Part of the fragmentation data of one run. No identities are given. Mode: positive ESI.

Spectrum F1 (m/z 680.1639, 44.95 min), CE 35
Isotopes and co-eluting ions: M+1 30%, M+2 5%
395.040 <1.00> 516.007 <0.21> 498.046 <0.12> 231.138 <0.09> 211.947 <0.05> 316.061 <0.05> 272.984 <0.04> 334.190 <0.03>

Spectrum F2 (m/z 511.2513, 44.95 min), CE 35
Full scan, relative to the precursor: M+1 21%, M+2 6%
493.101 <1.00> 262.959 <0.15> 467.233 <0.14> 349.190 <0.13> 437.287 <0.13> 245.038 <0.09> 475.159 <0.08> 483.440 <0.08> 479.092 <0.07> 494.138 <0.07> 466.159 <0.06> 391.304 <0.05> 481.333 <0.05> 367.339 <0.05> 289.150 <0.05> 502.225 <0.05> 417.416 <0.05> 447.132 <0.04> 476.409 <0.04> 320.903 <0.04> 330.278 <0.04> 360.205 <0.04>

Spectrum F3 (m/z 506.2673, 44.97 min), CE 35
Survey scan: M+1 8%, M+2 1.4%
453.016 <1.00> 377.137 <0.97> 488.100 <0.80> 320.813 <0.31> 373.987 <0.30> 338.688 <0.19> 373.321 <0.17> 489.155 <0.16> 470.063 <0.14> 327.188 <0.13> 213.080 <0.10> 474.021 <0.10> 303.216 <0.10> 190.912 <0.09> 410.827 <0.08> 471.146 <0.07> 212.057 <0.07> 370.896 <0.07> 326.117 <0.07> 446.301 <0.07> 424.493 <0.06> 462.385 <0.06>

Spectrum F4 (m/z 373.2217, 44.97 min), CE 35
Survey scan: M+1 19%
211.058 <1.00> 193.113 <0.33> 135.031 <0.18> 175.140 <0.17> 118.974 <0.12>

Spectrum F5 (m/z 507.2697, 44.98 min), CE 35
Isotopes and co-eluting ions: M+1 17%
489.191 <1.00> 463.368 <0.25> 378.248 <0.18> 471.255 <0.12> 445.137 <0.11> 375.003 <0.10> 448.959 <0.09> 212.970 <0.08> 345.208 <0.07> 409.430 <0.06> 479.200 <0.06> 461.287 <0.05> 399.384 <0.05> 443.466 <0.05> 447.319 <0.05> 434.775 <0.05> 338.127 <0.04> 279.323 <0.04> 228.926 <0.03> 235.868 <0.03> 317.152 <0.03>

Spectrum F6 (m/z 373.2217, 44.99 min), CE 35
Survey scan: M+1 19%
212.117 <1.00> 211.114 <0.57> 194.089 <0.31> 193.040 <0.13> 176.002 <0.13> 135.041 <0.12> 136.090 <0.10> 119.074 <0.09> 175.147 <0.08> 120.047 <0.07> 356.314 <0.04>

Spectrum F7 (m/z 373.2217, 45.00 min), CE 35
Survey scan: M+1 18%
211.078 <1.00> 193.097 <0.31> 175.177 <0.15> 135.000 <0.13> 119.068 <0.11> 133.091 <0.04>

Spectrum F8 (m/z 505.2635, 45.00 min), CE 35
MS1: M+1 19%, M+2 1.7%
377.106 <1.00> 374.026 <0.87> 453.101 <0.70> 320.795 <0.65> 338.861 <0.45> 488.214 <0.35> 373.159 <0.34> 487.243 <0.34> 210.994 <0.30> 474.055 <0.25> 212.183 <0.21> 478.260 <0.21> 496.824 <0.19> 372.303 <0.17> 417.928 <0.14> 323.355 <0.11> 162.961 <0.10> 319.367 <0.09> 312.668 <0.08> 439.876 <0.08> 470.859 <0.08> 452.318 <0.08>

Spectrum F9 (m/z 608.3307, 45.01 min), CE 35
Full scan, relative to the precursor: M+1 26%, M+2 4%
554.981 <1.00> 554.333 <0.12> 590.187 <0.08> 234.972 <0.07> 527.006 <0.06> 190.998 <0.06> 337.086 <0.05> 293.062 <0.05> 249.026 <0.05> 278.954 <0.05> 381.001 <0.04> 323.043 <0.04> 513.074 <0.04> 378.968 <0.03> 422.989 <0.03> 203.075 <0.03>

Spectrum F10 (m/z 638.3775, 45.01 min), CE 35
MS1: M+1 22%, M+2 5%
585.167 <1.00> 584.533 <0.15> 542.980 <0.11> 235.048 <0.10> 279.051 <0.08> 323.044 <0.08> 190.964 <0.08> 367.063 <0.05> 411.066 <0.04>

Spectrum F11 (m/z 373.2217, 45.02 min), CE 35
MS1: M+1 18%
212.047 <1.00> 211.083 <0.37> 194.087 <0.28> 136.113 <0.12> 193.044 <0.10> 176.186 <0.10> 119.043 <0.08> 175.028 <0.07> 356.332 <0.07> 120.095 <0.07> 364.935 <0.04> 346.133 <0.03>

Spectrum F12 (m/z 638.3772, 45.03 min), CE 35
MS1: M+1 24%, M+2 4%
585.073 <1.00> 234.909 <0.10> 543.101 <0.10> 279.018 <0.07> 322.926 <0.07> 191.066 <0.06> 411.114 <0.04> 367.021 <0.04>

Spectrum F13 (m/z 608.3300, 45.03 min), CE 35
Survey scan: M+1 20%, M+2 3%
555.064 <1.00> 554.425 <0.16> 235.090 <0.09> 590.204 <0.07> 191.111 <0.06> 527.098 <0.06> 248.951 <0.05> 278.987 <0.05> 513.007 <0.05> 293.068 <0.05> 337.021 <0.04> 378.978 <0.04> 380.994 <0.04> 323.032 <0.04> 422.981 <0.04> 572.896 <0.03> 203.013 <0.03> 335.089 <0.03>

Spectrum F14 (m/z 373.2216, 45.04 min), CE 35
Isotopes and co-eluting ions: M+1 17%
212.195 <1.00> 211.214 <0.52> 194.164 <0.32> 193.031 <0.16> 176.078 <0.15> 136.089 <0.11> 356.232 <0.09> 135.108 <0.08> 174.998 <0.08> 120.020 <0.08> 119.025 <0.06> 108.925 <0.03> 287.162 <0.03>

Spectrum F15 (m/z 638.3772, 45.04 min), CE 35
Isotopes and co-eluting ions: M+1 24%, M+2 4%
586.077 <1.00> 585.315 <0.15> 544.088 <0.08> 235.011 <0.06> 190.920 <0.06> 278.986 <0.05> 324.119 <0.04> 236.055 <0.04> 279.944 <0.03> 368.052 <0.03>

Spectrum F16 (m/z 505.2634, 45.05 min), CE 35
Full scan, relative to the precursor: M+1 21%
489.147 <1.00> 463.315 <0.97> 471.264 <0.20> 449.076 <0.13> 433.737 <0.11> 339.103 <0.11> 175.996 <0.09> 321.755 <0.09> 490.195 <0.09> 320.868 <0.09> 425.801 <0.07> 445.152 <0.07> 447.268 <0.04> 327.312 <0.04> 303.161 <0.04> 493.561 <0.04> 217.042 <0.04> 315.382 <0.04> 479.067 <0.04> 430.779 <0.03> 309.149 <0.03>

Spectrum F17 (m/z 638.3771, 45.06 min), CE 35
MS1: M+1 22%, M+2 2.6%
585.130 <1.00> 584.512 <0.11> 234.992 <0.11> 322.992 <0.09> 543.206 <0.08> 191.050 <0.08> 279.053 <0.07> 366.966 <0.05> 411.007 <0.03>

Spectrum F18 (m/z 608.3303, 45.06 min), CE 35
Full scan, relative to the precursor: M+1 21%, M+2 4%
555.015 <1.00> 554.273 <0.09> 235.103 <0.08> 590.269 <0.07> 527.102 <0.07> 249.066 <0.06> 191.097 <0.06> 322.999 <0.04> 292.927 <0.04> 337.044 <0.04> 512.861 <0.04> 279.090 <0.04> 203.096 <0.04> 335.015 <0.04> 381.027 <0.03>

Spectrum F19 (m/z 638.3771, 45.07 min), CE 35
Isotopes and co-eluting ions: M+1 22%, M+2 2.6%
586.039 <1.00> 234.913 <0.06> 544.172 <0.05> 190.981 <0.04> 278.801 <0.04> 236.060 <0.04> 322.984 <0.03> 324.066 <0.03> 279.978 <0.03>

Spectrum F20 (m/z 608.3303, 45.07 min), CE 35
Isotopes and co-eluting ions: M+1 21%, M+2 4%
556.113 <1.00> 555.326 <0.17> 591.325 <0.05> 236.042 <0.05> 528.123 <0.05> 190.951 <0.04> 294.126 <0.04> 573.584 <0.03> 249.054 <0.03>

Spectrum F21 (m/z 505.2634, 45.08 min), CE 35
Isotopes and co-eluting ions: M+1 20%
463.236 <1.00> 489.110 <0.71> 454.012 <0.13> 471.041 <0.12> 320.943 <0.11> 321.852 <0.10> 310.227 <0.10> 327.113 <0.10> 492.848 <0.10> 345.060 <0.09> 338.837 <0.09> 461.354 <0.08> 162.957 <0.07> 269.090 <0.06> 489.865 <0.06> 375.257 <0.06> 445.244 <0.06> 418.416 <0.05> 400.339 <0.05> 332.986 <0.05> 184.912 <0.04> 407.996 <0.04>

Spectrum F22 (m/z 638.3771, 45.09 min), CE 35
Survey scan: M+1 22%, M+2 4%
586.120 <1.00> 585.359 <0.11> 544.122 <0.08> 234.883 <0.05> 278.892 <0.05> 190.996 <0.04> 323.994 <0.03> 236.027 <0.03> 279.952 <0.03>

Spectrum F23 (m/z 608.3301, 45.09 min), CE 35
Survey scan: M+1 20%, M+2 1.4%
556.131 <1.00> 555.401 <0.24> 591.235 <0.07> 528.184 <0.06> 249.095 <0.04> 514.022 <0.04> 324.030 <0.03> 338.163 <0.03> 294.057 <0.03> 236.031 <0.03> 423.854 <0.03> 190.889 <0.03>

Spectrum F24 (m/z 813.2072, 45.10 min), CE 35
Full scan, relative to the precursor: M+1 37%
520.121 <1.00> 652.132 <0.85> 519.162 <0.73> 271.072 <0.59> 651.164 <0.42> 272.060 <0.39> 433.292 <0.05> 434.233 <0.04> 566.135 <0.03> 795.989 <0.03>

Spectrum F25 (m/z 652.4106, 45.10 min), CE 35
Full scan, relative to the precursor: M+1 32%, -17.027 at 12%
635.144 <1.00> 561.276 <0.25>

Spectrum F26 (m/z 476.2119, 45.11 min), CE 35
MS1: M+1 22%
458.124 <1.00> 147.018 <0.71> 459.290 <0.39> 337.380 <0.27> 314.116 <0.21> 467.428 <0.20> 179.089 <0.15> 235.006 <0.14> 421.986 <0.13> 416.281 <0.13> 228.258 <0.12> 308.203 <0.12> 448.240 <0.11> 329.182 <0.11> 422.968 <0.10> 341.793 <0.10> 394.831 <0.09> 461.141 <0.08> 253.093 <0.08> 440.874 <0.08> 435.466 <0.08> 301.160 <0.07>

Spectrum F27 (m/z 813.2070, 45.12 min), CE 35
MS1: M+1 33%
519.100 <1.00> 651.067 <0.69> 271.113 <0.54> 433.023 <0.07>

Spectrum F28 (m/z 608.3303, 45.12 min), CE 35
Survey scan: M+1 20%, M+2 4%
556.117 <1.00> 555.459 <0.26> 591.229 <0.06> 248.837 <0.04> 528.221 <0.04> 235.994 <0.04> 234.942 <0.04> 292.982 <0.04> 279.038 <0.04> 511.929 <0.03> 280.073 <0.03> 191.062 <0.03> 423.937 <0.03> 514.020 <0.03>

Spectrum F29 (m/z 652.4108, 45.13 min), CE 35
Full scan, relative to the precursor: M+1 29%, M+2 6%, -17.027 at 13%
635.152 <1.00> 561.226 <0.25>

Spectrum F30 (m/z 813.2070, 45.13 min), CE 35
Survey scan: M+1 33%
520.138 <1.00> 652.109 <0.87> 519.105 <0.56> 271.004 <0.50> 272.074 <0.34> 651.090 <0.24> 434.132 <0.06> 433.070 <0.05> 404.239 <0.04>

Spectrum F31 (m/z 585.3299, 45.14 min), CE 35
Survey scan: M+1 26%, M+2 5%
541.213 <1.00> 567.331 <0.62> 523.306 <0.28> 190.850 <0.19> 235.099 <0.16> 278.779 <0.14> 557.328 <0.07> 189.028 <0.06> 443.495 <0.06> 323.227 <0.06> 408.236 <0.06> 319.270 <0.05> 571.950 <0.05> 546.661 <0.05> 409.482 <0.05> 527.031 <0.05> 524.076 <0.05> 367.083 <0.05> 495.230 <0.05> 568.652 <0.05> 274.879 <0.05> 576.351 <0.04>

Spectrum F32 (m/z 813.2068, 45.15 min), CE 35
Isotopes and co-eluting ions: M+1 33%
519.098 <1.00> 651.113 <0.68> 271.047 <0.51> 433.129 <0.06> 403.186 <0.03>

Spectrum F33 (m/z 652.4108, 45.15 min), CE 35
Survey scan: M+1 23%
635.254 <1.00> 561.214 <0.25> 634.609 <0.10>

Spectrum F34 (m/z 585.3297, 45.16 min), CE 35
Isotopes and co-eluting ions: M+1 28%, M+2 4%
541.279 <1.00> 567.373 <0.49> 566.703 <0.25> 523.435 <0.15> 191.002 <0.13> 234.881 <0.13> 453.018 <0.11> 323.007 <0.11> 487.329 <0.09> 430.047 <0.09> 405.246 <0.08> 577.540 <0.07> 520.158 <0.07> 438.105 <0.06> 525.171 <0.06> 367.090 <0.06> 568.099 <0.06> 379.067 <0.06> 503.808 <0.06> 557.400 <0.05> 527.166 <0.05> 502.935 <0.05>

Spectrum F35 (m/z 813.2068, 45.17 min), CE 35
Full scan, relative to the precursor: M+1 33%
520.157 <1.00> 652.185 <0.93> 519.111 <0.64> 271.060 <0.53> 272.144 <0.34> 651.048 <0.27> 404.146 <0.04> 434.196 <0.04> 566.160 <0.04> 433.101 <0.04> 795.947 <0.03>

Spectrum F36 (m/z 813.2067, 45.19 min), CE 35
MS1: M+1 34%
519.107 <1.00> 651.107 <0.66> 271.061 <0.49> 433.133 <0.06>

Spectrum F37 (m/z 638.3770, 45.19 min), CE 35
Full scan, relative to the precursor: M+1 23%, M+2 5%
587.223 <1.00> 586.588 <0.16> 301.225 <0.07> 545.049 <0.07> 585.238 <0.05> 369.016 <0.04> 237.037 <0.04> 191.075 <0.04> 324.962 <0.04> 302.179 <0.03> 235.083 <0.03> 368.127 <0.03>

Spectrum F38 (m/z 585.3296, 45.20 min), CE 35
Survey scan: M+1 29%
541.257 <1.00> 567.367 <0.61> 190.960 <0.30> 279.000 <0.26> 523.470 <0.25> 235.062 <0.22> 566.742 <0.16> 525.625 <0.15> 542.727 <0.13> 527.342 <0.12> 563.636 <0.11> 549.110 <0.10> 568.323 <0.09> 505.485 <0.08> 322.853 <0.06> 409.088 <0.06> 565.212 <0.06> 237.301 <0.06> 233.188 <0.05> 363.266 <0.05> 422.980 <0.05> 393.272 <0.05>

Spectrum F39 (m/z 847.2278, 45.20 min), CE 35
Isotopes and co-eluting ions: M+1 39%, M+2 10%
317.169 <1.00> 479.052 <0.76> 369.177 <0.45> 709.499 <0.23> 829.190 <0.15> 685.268 <0.14> 461.170 <0.12> 351.279 <0.10> 684.533 <0.10> 359.176 <0.09> 828.425 <0.06> 523.196 <0.06> 666.899 <0.05> 810.747 <0.04> 302.121 <0.03>

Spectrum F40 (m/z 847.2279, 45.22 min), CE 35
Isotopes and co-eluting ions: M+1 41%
317.124 <1.00> 479.130 <0.67> 369.089 <0.51> 684.951 <0.25> 709.382 <0.20> 351.094 <0.15> 359.274 <0.12> 523.176 <0.10> 828.669 <0.09> 461.130 <0.08> 829.354 <0.07> 383.345 <0.05> 666.830 <0.05> 803.364 <0.04> 811.010 <0.04> 425.237 <0.03>

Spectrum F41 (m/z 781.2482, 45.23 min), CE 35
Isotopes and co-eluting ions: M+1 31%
651.180 <1.00> 748.290 <0.71> 763.250 <0.44> 762.218 <0.41> 261.203 <0.29> 737.367 <0.18> 658.769 <0.18> 749.206 <0.16> 254.922 <0.16> 605.331 <0.14> 503.055 <0.14> 589.271 <0.12> 271.023 <0.10> 425.501 <0.09> 601.474 <0.09> 745.476 <0.09> 296.958 <0.09> 573.455 <0.09> 649.160 <0.09> 719.369 <0.08> 588.383 <0.08> 481.018 <0.07>

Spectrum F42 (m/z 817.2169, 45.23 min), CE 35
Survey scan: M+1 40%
317.085 <1.00> 479.045 <0.66> 339.108 <0.55> 480.094 <0.52> 318.157 <0.43> 656.191 <0.30> 359.201 <0.27> 340.165 <0.23> 360.144 <0.17> 655.303 <0.14> 800.183 <0.13> 799.382 <0.12> 321.093 <0.12> 322.305 <0.08> 461.155 <0.07> 462.211 <0.07> 638.085 <0.06> 287.106 <0.06> 494.020 <0.06> 425.371 <0.05> 637.296 <0.05> 286.061 <0.04>

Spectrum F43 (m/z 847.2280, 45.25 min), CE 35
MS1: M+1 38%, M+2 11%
317.117 <1.00> 479.032 <0.84> 369.163 <0.52> 685.118 <0.24> 359.149 <0.21> 709.432 <0.15> 829.298 <0.14> 351.077 <0.13> 461.114 <0.09> 523.156 <0.06> 828.596 <0.05> 383.092 <0.04> 531.117 <0.03> 302.064 <0.03> 810.989 <0.03> 693.103 <0.03>

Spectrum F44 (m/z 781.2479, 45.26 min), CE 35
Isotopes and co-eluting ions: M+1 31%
651.165 <1.00> 763.468 <0.53> 748.370 <0.46> 255.045 <0.25> 261.208 <0.24> 762.099 <0.21> 459.058 <0.14> 736.216 <0.12> 458.019 <0.11> 650.428 <0.11> 590.790 <0.11> 762.830 <0.11> 600.369 <0.10> 601.328 <0.09> 618.821 <0.09> 479.340 <0.09> 502.650 <0.08> 666.639 <0.07> 604.154 <0.07> 605.242 <0.07> 573.215 <0.06> 711.357 <0.05>

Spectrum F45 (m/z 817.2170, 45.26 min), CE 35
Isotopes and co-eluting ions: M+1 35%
317.098 <1.00> 480.077 <0.91> 479.087 <0.73> 318.114 <0.64> 656.042 <0.43> 339.275 <0.29> 340.104 <0.27> 360.110 <0.27> 799.938 <0.25> 359.208 <0.19> 655.133 <0.16> 462.191 <0.11> 285.189 <0.08> 321.301 <0.08> 303.047 <0.08> 638.063 <0.08> 443.338 <0.06> 322.197 <0.05> 383.207 <0.05> 444.146 <0.04> 493.142 <0.04> 504.390 <0.04>

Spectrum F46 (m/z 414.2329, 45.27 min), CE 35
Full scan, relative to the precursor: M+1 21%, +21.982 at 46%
396.240 <1.00> 386.785 <0.53> 384.188 <0.35> 378.364 <0.29> 175.139 <0.27> 302.099 <0.24> 397.109 <0.22> 355.995 <0.21> 399.826 <0.18> 343.284 <0.18> 219.176 <0.17> 394.877 <0.17> 345.239 <0.17> 228.913 <0.17> 354.139 <0.17> 333.996 <0.16> 149.146 <0.16> 348.357 <0.16> 271.164 <0.15> 384.864 <0.15> 281.057 <0.13> 312.081 <0.12>

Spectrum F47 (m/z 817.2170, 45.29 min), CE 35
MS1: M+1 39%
317.129 <1.00> 479.180 <0.72> 480.141 <0.63> 318.077 <0.48> 339.201 <0.39> 340.154 <0.29> 656.165 <0.29> 360.238 <0.21> 359.104 <0.20> 800.324 <0.13> 654.900 <0.12> 638.219 <0.11> 321.333 <0.10> 462.142 <0.08> 303.078 <0.06> 494.205 <0.05> 461.181 <0.05> 329.706 <0.04> 302.020 <0.04> 286.028 <0.04> 452.466 <0.04> 728.109 <0.04>

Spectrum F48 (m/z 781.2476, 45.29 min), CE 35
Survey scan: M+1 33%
651.175 <1.00> 763.252 <0.48> 762.288 <0.48> 261.217 <0.26> 441.202 <0.25> 254.958 <0.15> 748.402 <0.13> 749.337 <0.13> 605.287 <0.12> 619.275 <0.12> 604.399 <0.10> 573.308 <0.10> 271.055 <0.09> 459.562 <0.09> 502.909 <0.09> 555.125 <0.08> 745.036 <0.07> 767.084 <0.07> 737.230 <0.07> 727.114 <0.07> 591.075 <0.05> 747.454 <0.05>

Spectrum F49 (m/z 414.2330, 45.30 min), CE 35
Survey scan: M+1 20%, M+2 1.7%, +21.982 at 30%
396.189 <1.00> 399.178 <0.90> 271.210 <0.86> 328.120 <0.50> 351.100 <0.42> 286.079 <0.41> 370.438 <0.35> 220.188 <0.34> 390.692 <0.34> 405.226 <0.30> 312.250 <0.26> 347.395 <0.25> 357.190 <0.23> 270.118 <0.22> 356.176 <0.20> 400.048 <0.20> 212.235 <0.11> 385.877 <0.11> 245.133 <0.10> 147.023 <0.10> 225.813 <0.10> 175.083 <0.09>

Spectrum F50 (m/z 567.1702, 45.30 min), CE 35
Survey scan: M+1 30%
405.151 <1.00> 435.020 <0.79> 549.245 <0.48> 271.095 <0.42> 434.027 <0.36> 272.102 <0.32> 548.303 <0.26> 273.111 <0.24> 315.105 <0.17> 513.047 <0.16> 369.069 <0.16> 387.334 <0.16> 433.134 <0.15> 459.089 <0.14> 531.080 <0.13> 417.097 <0.11> 195.001 <0.09> 505.262 <0.09> 470.935 <0.09> 393.271 <0.09> 319.229 <0.08> 550.085 <0.05>

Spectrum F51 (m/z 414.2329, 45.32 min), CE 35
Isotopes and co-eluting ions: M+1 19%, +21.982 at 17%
387.274 <1.00> 326.940 <0.97> 271.242 <0.92> 378.090 <0.85> 328.173 <0.78> 396.297 <0.58> 174.947 <0.44> 386.284 <0.41> 404.387 <0.37> 388.656 <0.35> 294.124 <0.34> 315.305 <0.27> 397.183 <0.25> 353.769 <0.25> 355.085 <0.23> 394.967 <0.23> 155.980 <0.23> 385.441 <0.21> 249.182 <0.21> 382.360 <0.18> 168.162 <0.18> 310.266 <0.17>

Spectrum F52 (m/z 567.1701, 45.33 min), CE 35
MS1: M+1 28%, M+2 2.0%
405.200 <1.00> 435.113 <0.56> 549.239 <0.44> 273.040 <0.26> 271.998 <0.25> 315.150 <0.21> 271.084 <0.21> 548.186 <0.20> 512.787 <0.18> 459.057 <0.16> 434.144 <0.15> 368.702 <0.13> 369.417 <0.13> 530.942 <0.12> 393.192 <0.11> 404.089 <0.11> 433.245 <0.11> 523.266 <0.10> 391.474 <0.09> 476.656 <0.08> 417.273 <0.08> 199.082 <0.07>

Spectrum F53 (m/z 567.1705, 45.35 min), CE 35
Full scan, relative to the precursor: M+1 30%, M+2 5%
405.227 <1.00> 549.195 <0.42> 435.168 <0.33> 271.063 <0.32> 434.346 <0.32> 272.088 <0.31> 273.159 <0.26> 315.091 <0.23> 459.106 <0.19> 513.257 <0.14> 471.026 <0.12> 369.258 <0.12> 530.329 <0.10> 433.133 <0.09> 387.196 <0.08> 548.055 <0.08> 393.291 <0.07> 195.217 <0.07> 531.281 <0.06> 353.842 <0.05> 469.233 <0.05> 429.305 <0.05>

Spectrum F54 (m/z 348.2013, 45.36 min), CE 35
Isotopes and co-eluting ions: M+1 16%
330.234 <1.00> 287.840 <0.33> 302.201 <0.25> 289.908 <0.25> 339.204 <0.24> 172.061 <0.14> 332.277 <0.12> 331.124 <0.12> 312.220 <0.11> 286.316 <0.09> 242.183 <0.09> 110.134 <0.09> 136.144 <0.09> 320.118 <0.08> 144.184 <0.08> 241.056 <0.07> 119.843 <0.06> 182.118 <0.06> 228.095 <0.06> 197.905 <0.06> 172.965 <0.05> 178.108 <0.05>

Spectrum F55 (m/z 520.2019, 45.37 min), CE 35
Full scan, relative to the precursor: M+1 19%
191.051 <1.00> 466.989 <0.16> 502.273 <0.15> 161.020 <0.12> 503.088 <0.09> 271.307 <0.04> 358.195 <0.03>

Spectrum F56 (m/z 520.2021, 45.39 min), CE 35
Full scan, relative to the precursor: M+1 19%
190.958 <1.00> 502.252 <0.17> 160.996 <0.17> 467.114 <0.15> 503.185 <0.11> 358.274 <0.06> 485.179 <0.03> 340.153 <0.03> 272.096 <0.03>

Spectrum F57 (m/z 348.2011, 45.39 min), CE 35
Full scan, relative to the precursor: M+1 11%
330.160 <1.00> 320.160 <0.29> 312.201 <0.27> 319.203 <0.23> 278.031 <0.20> 287.912 <0.20> 333.019 <0.19> 303.130 <0.18> 331.306 <0.15> 133.120 <0.15> 126.088 <0.15> 306.089 <0.15> 247.084 <0.15> 160.208 <0.14> 303.971 <0.12> 288.969 <0.10> 316.345 <0.08> 239.264 <0.08> 317.229 <0.07> 140.852 <0.06> 334.181 <0.06> 301.674 <0.06>

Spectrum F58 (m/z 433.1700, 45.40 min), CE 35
271.054 <1.00> 415.219 <0.56> 396.815 <0.42> 397.481 <0.14> 276.956 <0.12> 225.210 <0.09> 416.423 <0.09> 239.099 <0.08> 387.141 <0.08> 274.761 <0.07> 159.158 <0.07> 371.107 <0.07> 343.177 <0.07> 405.177 <0.06> 371.941 <0.06> 287.154 <0.06> 172.954 <0.06> 386.136 <0.05> 347.254 <0.04> 156.850 <0.04> 351.931 <0.04> 390.041 <0.04>

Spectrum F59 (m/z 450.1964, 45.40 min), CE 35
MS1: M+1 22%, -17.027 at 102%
433.017 <1.00> 167.058 <0.68> 414.917 <0.54> 432.173 <0.28> 420.072 <0.22> 397.131 <0.16> 373.200 <0.16> 288.132 <0.15> 327.162 <0.13> 287.120 <0.10> 230.857 <0.09> 185.107 <0.08> 440.886 <0.07> 406.429 <0.06> 379.106 <0.05> 248.775 <0.05> 392.104 <0.05> 304.293 <0.05> 421.379 <0.04> 227.270 <0.04> 286.251 <0.03> 292.836 <0.03>

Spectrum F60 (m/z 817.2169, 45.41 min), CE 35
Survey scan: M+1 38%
317.119 <1.00> 479.081 <0.90> 339.044 <0.45> 359.200 <0.23> 655.182 <0.19> 799.218 <0.09> 654.521 <0.07> 321.094 <0.06> 461.149 <0.06> 302.105 <0.05> 636.919 <0.04>

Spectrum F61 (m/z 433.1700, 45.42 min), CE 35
397.087 <1.00> 271.101 <0.82> 415.193 <0.66> 418.415 <0.18> 241.082 <0.17> 277.231 <0.14> 230.874 <0.12> 265.163 <0.10> 416.326 <0.09> 190.929 <0.09> 224.914 <0.08> 339.229 <0.08> 301.206 <0.08> 389.285 <0.07> 264.146 <0.07> 167.040 <0.07> 336.400 <0.07> 171.186 <0.06> 275.161 <0.06> 325.362 <0.06> 149.059 <0.05> 369.402 <0.05>

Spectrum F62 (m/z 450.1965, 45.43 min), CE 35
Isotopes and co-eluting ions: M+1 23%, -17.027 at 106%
433.124 <1.00> 166.988 <0.71> 432.124 <0.55> 415.131 <0.34> 327.213 <0.23> 288.196 <0.23> 414.402 <0.22> 396.749 <0.17> 373.102 <0.16> 286.801 <0.14> 420.181 <0.12> 422.427 <0.09> 184.903 <0.09> 437.721 <0.07> 139.098 <0.06> 318.193 <0.05> 242.272 <0.05> 405.218 <0.05> 248.801 <0.04> 358.945 <0.04> 252.042 <0.04> 406.154 <0.04>

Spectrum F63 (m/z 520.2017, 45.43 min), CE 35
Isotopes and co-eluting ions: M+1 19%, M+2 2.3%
191.070 <1.00> 160.980 <0.16> 502.255 <0.15> 503.201 <0.15> 467.006 <0.14> 358.289 <0.09> 272.167 <0.06> 271.131 <0.04>

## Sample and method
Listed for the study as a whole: Petroselinum crispum, blank sample
Instrument: LTQ-FT (Thermo Fisher Scientific)
This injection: cultivar: Paramount; organism: Petroselinum crispum; treatment: greenhouse grown; tissue: shoot
Project: LC-MS analysis of parsley
